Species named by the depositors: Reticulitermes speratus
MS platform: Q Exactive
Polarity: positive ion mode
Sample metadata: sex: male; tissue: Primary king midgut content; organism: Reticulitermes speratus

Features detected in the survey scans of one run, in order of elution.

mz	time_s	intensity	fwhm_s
946.7472	2534	3.1e4	11
363.9673	2534	2.5e4	110
669.4653	2534	2.4e4	6
852.6934	2536	8.9e4	12
684.6137	2536	4.3e4	15
873.6223	2537	5.6e4	10
666.6041	2537	5.0e4	10
814.6776	2537	3.9e4	18
722.6298	2537	2.7e4	19
631.5084	2537	2.6e4	11
465.3344	2537	2.4e4	148
908.7192	2537	2.4e4	6
688.6396	2539	9.7e4	8
991.6842	2539	4.0e4	10
645.4647	2541	6.8e4	12
629.4904	2541	6.6e4	12
910.7358	2541	6.3e4	12
383.3309	2541	4.6e4	14
365.3200	2541	3.5e4	12
395.0716	2543	2.4e4	51
304.2717	2543	2.4e4	20
840.7296	2543	2.3e4	7
446.2912	2543	2.1e4	23
304.2336	2546	3.7e4	19
621.5246	2546	2.7e4	17
699.5960	2548	8.8e4	11
740.4645	2548	2.2e4	122
680.4789	2548	2.1e4	38
949.6948	2550	4.0e4	11
827.6795	2551	3.3e4	10
847.6068	2551	2.5e4	8
760.6458	2552	4.4e4	8
753.5466	2552	2.1e4	10
884.7183	2552	2.1e4	10
732.6180	2554	4.1e4	11
874.6256	2554	3.7e4	8
290.9126	2554	2.8e4	62
731.5593	2554	2.2e4	20
975.7107	2556	2.6e4	9
852.6934	2558	9.0e4	9
991.6865	2558	8.6e4	12
652.6611	2558	5.5e4	10
861.6220	2558	4.3e4	40
379.2488	2558	2.6e4	81
477.2235	2558	2.1e4	98
840.6930	2559	9.3e4	29
817.6331	2559	4.7e4	15
294.8671	2559	3.5e4	211
704.6921	2559	3.4e4	12
705.6952	2559	2.8e4	7
934.7346	2561	4.3e4	8
710.6296	2561	3.7e4	30
679.4705	2561	2.7e4	12
849.6216	2561	2.4e4	32
304.2715	2561	2.4e4	15
801.6577	2561	2.2e4	15
910.7348	2563	4.7e4	16
605.4915	2563	4.5e4	11
887.6385	2563	3.6e4	55
734.6428	2563	2.1e4	8
696.6867	2564	8.4e4	13
499.2052	2564	2.2e4	28
916.5698	2564	2.2e4	64
965.6706	2567	8.9e4	7
822.7193	2567	6.6e4	18
726.6977	2567	5.2e4	9
748.6463	2567	2.7e4	9
949.6957	2567	2.0e4	6
694.6711	2569	4.3e4	11
806.6877	2569	3.8e4	15
843.6476	2569	2.8e4	30
1128.3167	2570	7.4e4	12
979.6859	2570	5.3e4	12
652.6246	2570	3.8e4	10
963.7124	2570	2.4e4	6
230.2479	2570	2.2e4	103
757.5745	2570	2.1e4	31
286.2375	2570	2.1e4	87
736.6457	2572	7.7e4	18
664.6613	2572	4.6e4	11
794.6875	2572	3.2e4	22
890.7801	2572	2.7e4	9
313.2738	2572	2.5e4	25
1001.7277	2572	2.3e4	41
866.7089	2574	7.3e4	32
678.6400	2574	6.5e4	9
995.3329	2574	6.3e4	7
994.3315	2574	4.8e4	7
984.7700	2574	2.3e4	10
364.9863	2574	2.3e4	76
828.6925	2575	5.4e4	13
975.7113	2575	2.0e4	8
346.0266	2577	2.0e4	20
1017.7016	2579	8.6e4	39
622.5280	2579	3.1e4	11
609.3890	2579	2.2e4	22
1002.7311	2579	2.0e4	21
621.5248	2581	4.4e4	17
360.9905	2583	5.1e4	13
304.2662	2583	5.0e4	26
331.9737	2583	2.2e4	76
445.4082	2585	2.2e4	89
318.2275	2586	2.3e4	99
906.2607	2586	2.2e4	27
671.4805	2588	5.4e4	13
724.6453	2588	4.9e4	26
762.6612	2588	4.8e4	18
347.9934	2588	2.1e4	17
650.5511	2590	4.5e4	13
655.5061	2590	4.2e4	12
304.2716	2590	2.2e4	24
243.1953	2590	2.1e4	27
984.7721	2592	3.8e4	15
476.3066	2592	2.3e4	24
688.6388	2594	5.0e4	8
640.6240	2594	3.0e4	10
763.6647	2594	2.8e4	29
328.2846	2594	2.3e4	98
872.5430	2594	2.3e4	118
478.2387	2594	2.1e4	42
812.6561	2596	4.7e4	9
632.5098	2598	8.1e4	15
626.5513	2598	5.1e4	13
892.7240	2598	4.7e4	34
666.6770	2598	3.6e4	12
913.6534	2598	3.1e4	34
612.5933	2598	2.6e4	25
533.8422	2598	2.0e4	23
367.3359	2600	7.7e4	16
854.7087	2600	6.8e4	33
681.4854	2600	2.3e4	20
710.7026	2601	5.9e4	12
977.7279	2601	4.8e4	10
457.2717	2601	3.0e4	32
696.6860	2601	2.4e4	6
901.6536	2603	5.0e4	16
875.6379	2603	3.9e4	33
344.0344	2603	3.2e4	12
302.1963	2603	2.8e4	40
307.2558	2604	3.2e4	22
337.1960	2604	2.6e4	158
270.2142	2604	2.1e4	39
227.1277	2604	2.0e4	85
880.7250	2606	9.2e4	14
893.7279	2606	3.0e4	30
254.8810	2606	2.5e4	216
303.2168	2606	2.2e4	216
708.6874	2606	2.0e4	10
740.7133	2608	9.6e4	9
1003.7435	2608	9.5e4	9
678.6765	2608	5.8e4	9
863.6376	2608	5.3e4	25
494.2502	2608	3.0e4	124
225.1485	2608	2.6e4	57
232.1543	2608	2.1e4	14
800.6768	2610	3.4e4	11
243.0427	2610	2.4e4	154
233.1535	2610	2.1e4	180
1202.3359	2614	5.9e4	7
790.5901	2614	2.3e4	29
712.6456	2617	5.1e4	14
873.6809	2617	4.4e4	14
364.9863	2617	2.2e4	56
281.2474	2617	2.1e4	202
771.5904	2619	7.0e4	11
755.6167	2619	2.8e4	7
258.2426	2619	2.4e4	95
830.6362	2619	2.3e4	11
477.2237	2619	2.2e4	96
829.6323	2619	2.1e4	12
977.7275	2620	8.5e4	9
739.6645	2620	7.5e4	26
759.5907	2620	5.5e4	29
1068.3505	2620	4.6e4	7
855.7109	2622	2.4e4	7
304.2627	2624	3.2e4	39
864.6408	2626	3.6e4	10
743.6168	2626	2.3e4	22
304.1937	2626	2.2e4	20
635.5409	2628	3.9e4	18
673.4962	2628	2.5e4	12
647.5397	2628	2.3e4	24
252.2169	2628	2.1e4	126
776.6765	2630	8.6e4	21
725.5850	2630	7.6e4	10
797.6065	2630	3.4e4	26
907.2609	2630	2.4e4	29
315.2529	2630	2.1e4	31
623.5404	2631	1.0e5	14
877.6538	2631	5.1e4	16
809.6062	2631	4.9e4	10
873.6788	2631	4.5e4	12
661.4959	2631	3.8e4	21
379.2490	2631	3.4e4	21
645.5218	2631	3.4e4	14
423.7768	2631	2.3e4	35
996.7722	2631	2.3e4	8
709.6115	2631	2.2e4	12
834.7187	2634	8.2e4	21
732.7230	2634	3.8e4	10
243.1955	2634	2.3e4	34
304.9996	2634	2.3e4	61
835.6213	2636	7.8e4	10
680.6919	2636	7.3e4	10
633.5220	2636	7.1e4	26
649.4961	2636	7.0e4	15
904.6734	2636	4.9e4	13
899.6957	2636	4.6e4	19
372.8831	2636	2.4e4	25
305.2423	2636	2.2e4	26
499.2052	2636	2.1e4	81
285.2425	2636	2.0e4	41
986.7888	2637	7.2e4	10
228.9786	2637	4.0e4	542
320.2067	2637	3.0e4	23
823.6222	2639	7.3e4	10
726.6618	2639	5.4e4	15
762.6727	2639	3.7e4	10
746.7008	2639	3.1e4	8
304.2716	2639	2.6e4	54
274.9750	2639	2.2e4	52
822.7191	2641	9.3e4	15
884.7406	2641	8.7e4	22
754.7284	2641	3.5e4	12
222.1700	2641	2.7e4	247
336.8436	2641	2.5e4	131
300.2021	2641	2.2e4	23
478.2387	2641	2.1e4	58
290.9126	2641	2.1e4	217
614.1814	2641	2.0e4	21
846.7188	2643	6.8e4	12
722.7025	2643	3.6e4	10
542.2715	2643	2.4e4	23
740.4644	2643	2.3e4	33
624.6295	2643	2.1e4	21
692.6908	2645	3.5e4	8
335.2216	2645	2.1e4	114
769.6323	2649	4.8e4	24
612.5928	2649	4.4e4	10
318.2275	2649	2.4e4	40
624.2365	2649	2.3e4	125
756.7028	2651	4.4e4	8
734.5876	2651	2.4e4	9
388.8572	2651	2.1e4	37
916.6725	2653	8.8e4	11
920.7563	2653	7.3e4	36
900.6983	2653	2.9e4	26
773.6059	2654	8.0e4	34
1278.3531	2654	5.5e4	8
1276.3525	2654	3.6e4	8
887.6956	2654	3.5e4	29
369.3515	2654	2.9e4	25
757.6321	2654	2.8e4	34
626.6086	2655	3.2e4	23
941.6854	2655	3.2e4	23
788.6769	2657	6.5e4	6
930.6893	2657	3.1e4	29
635.5399	2660	3.8e4	9
304.2336	2660	3.2e4	41
304.1906	2660	2.3e4	19
333.9743	2660	2.2e4	62
476.3068	2660	2.1e4	51
848.7346	2662	4.6e4	17
946.7716	2664	4.8e4	32
795.6482	2664	4.0e4	22
304.3050	2666	2.3e4	75
659.2719	2666	2.2e4	93
1021.7341	2668	6.3e4	8
345.9393	2668	2.9e4	210
297.2423	2668	2.2e4	97
273.2059	2668	2.1e4	21
816.7083	2670	6.6e4	30
383.3308	2670	3.5e4	23
967.7013	2670	3.0e4	25
837.6375	2670	2.9e4	35
718.6720	2670	2.6e4	11
796.6511	2670	2.2e4	22
872.5429	2670	2.1e4	111
366.8662	2670	2.0e4	17
908.7562	2671	8.4e4	29
694.7074	2671	6.5e4	10
929.6862	2671	4.4e4	23
947.7753	2671	3.2e4	17
886.7493	2671	3.0e4	13
332.9993	2673	2.2e4	46
339.3450	2673	2.1e4	209
738.7345	2674	5.8e4	14
533.3411	2674	2.7e4	95
838.6412	2674	2.2e4	13
891.6694	2676	7.1e4	25
762.6104	2676	2.9e4	25
875.6957	2676	2.4e4	17
817.7120	2678	4.5e4	23
768.7440	2678	4.3e4	9
302.9338	2678	2.1e4	36
706.7080	2680	6.3e4	11
328.0815	2680	2.2e4	122
239.2005	2680	2.1e4	36
387.9524	2682	2.1e4	19
784.6517	2683	4.0e4	20
446.1206	2683	2.5e4	130
318.2275	2683	2.5e4	94
465.1445	2683	2.4e4	467
1021.7326	2685	6.8e4	8
934.7718	2685	2.7e4	11
761.6068	2687	7.3e4	13
842.7245	2687	3.5e4	34
258.2427	2687	2.2e4	109
445.4083	2687	2.1e4	80
311.1102	2687	2.0e4	34
304.2664	2689	6.3e4	118
446.0070	2689	2.5e4	21
783.6480	2691	7.1e4	19
304.2336	2691	3.6e4	15
1352.3741	2691	3.3e4	7
227.1640	2691	2.5e4	187
745.6329	2691	2.4e4	25
716.6201	2691	2.2e4	11
891.6690	2693	7.5e4	9
640.6243	2693	4.3e4	9
881.6648	2693	4.0e4	7
857.6633	2693	4.0e4	15
318.9075	2693	3.8e4	78
883.6789	2694	9.8e4	11
905.6857	2694	4.7e4	16
867.7058	2694	4.4e4	10
274.8731	2694	2.1e4	174
389.2689	2694	2.0e4	45
884.7555	2696	9.9e4	14
907.6807	2696	6.3e4	10
392.9938	2696	2.7e4	21
225.1485	2696	2.3e4	46
388.8575	2696	2.2e4	38
364.0492	2699	2.1e4	15
305.2156	2699	2.1e4	63
915.7276	2700	7.5e4	8
1000.8036	2700	7.1e4	10
953.7427	2700	6.8e4	27
971.7223	2700	6.7e4	29
423.2752	2700	4.3e4	32
894.7560	2700	4.0e4	14
722.7020	2700	2.0e4	19
927.7266	2702	8.2e4	14
833.5410	2702	4.0e4	9
304.1904	2702	2.1e4	21
714.6041	2704	2.9e4	12
307.2560	2704	2.4e4	30
379.2489	2704	2.2e4	51
901.6480	2706	8.7e4	11
885.6749	2706	5.4e4	9
851.6525	2706	5.0e4	13
836.2387	2706	2.8e4	21
774.7315	2706	2.7e4	14
494.2342	2706	2.6e4	26
453.2065	2706	2.5e4	174
752.7499	2708	9.0e4	11
759.6479	2708	2.9e4	19
775.6221	2710	7.9e4	17
850.7503	2710	3.8e4	21
884.7562	2712	8.3e4	10
874.7512	2712	3.6e4	10
856.7396	2712	2.5e4	17
304.2247	2712	2.2e4	23
785.6636	2714	9.3e4	24
972.7238	2714	3.0e4	10
918.8139	2714	2.1e4	13
937.7907	2716	7.7e4	13
748.7181	2716	7.0e4	12
654.6400	2716	3.7e4	10
916.7309	2716	2.8e4	12
916.5699	2716	2.4e4	93
478.2390	2716	2.2e4	42
823.6793	2718	7.6e4	25
241.2161	2718	3.3e4	222
624.2371	2718	2.1e4	21
239.2005	2718	2.0e4	50
304.2661	2722	6.1e4	94
323.9572	2722	2.5e4	157
274.8731	2722	2.3e4	26
295.1515	2729	2.9e4	59
494.2503	2729	2.7e4	163
936.7874	2731	9.0e4	29
825.6879	2731	2.6e4	13
241.1416	2731	2.1e4	115
957.7173	2733	4.5e4	27
849.6951	2733	4.2e4	25
938.7964	2733	3.8e4	23
383.3310	2733	2.2e4	27
811.6793	2735	9.8e4	38
722.7392	2737	4.4e4	9
718.6351	2737	3.6e4	9
919.7012	2739	7.8e4	16
339.1313	2739	2.2e4	210
766.7662	2741	4.0e4	10
870.7551	2742	5.1e4	37
879.6847	2742	3.0e4	31
364.0492	2742	2.7e4	44
272.1857	2742	2.2e4	95
571.4613	2742	2.2e4	10
858.7553	2744	7.4e4	29
